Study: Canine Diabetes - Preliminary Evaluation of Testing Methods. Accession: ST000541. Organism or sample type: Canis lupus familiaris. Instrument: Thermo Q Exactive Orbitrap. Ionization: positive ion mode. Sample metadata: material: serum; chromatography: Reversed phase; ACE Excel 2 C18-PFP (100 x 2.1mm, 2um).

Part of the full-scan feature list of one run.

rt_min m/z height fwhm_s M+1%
0.72 90.055 1.8e7 2 4
0.72 249.095 1.2e7 2 11
0.72 114.060 4.7e6 1 -
0.72 270.117 2.2e6 2 -
0.72 170.092 1.7e8 2 7
0.72 169.058 1.5e8 2 5
0.72 120.065 5.6e7 2 4
0.72 151.047 7.7e6 2 6
0.72 152.031 6.8e6 2 5
0.72 198.097 6.3e6 3 -
0.72 102.055 3.7e6 2 5
0.72 124.087 3.6e6 2 7
0.72 180.086 1.6e6 3 -
0.72 84.044 1.6e6 3 -
0.72 74.060 1.6e6 3 5
0.73 227.113 2.7e7 2 9
0.73 145.049 7.3e6 2 7
0.73 127.039 6.0e6 2 6
0.73 325.112 5.3e6 2 14
0.73 85.028 5.0e6 2 5
0.73 97.028 3.5e6 2 6
0.73 148.073 1.5e6 3 -
0.73 163.060 2.4e6 2 8
0.73 315.126 1.8e6 2 11
0.73 144.065 1.5e6 2 6
0.74 132.065 1.5e7 2 5
0.74 391.101 3.6e6 1 17
0.74 280.091 1.6e7 2 9
0.74 223.092 3.6e6 2 8
0.74 241.102 3.6e6 2 8
0.75 258.109 2.3e7 2 9
0.75 189.134 4.2e7 2 7
0.75 241.129 1.5e7 2 11
0.75 148.042 5.2e6 2 5
0.75 198.123 2.2e7 2 9
0.75 121.072 1.4e8 2 2
0.75 188.035 1.7e7 2 5
0.75 120.077 8.8e6 3 -
0.75 122.069 2.2e6 2 -
0.76 148.060 7.4e6 2 6
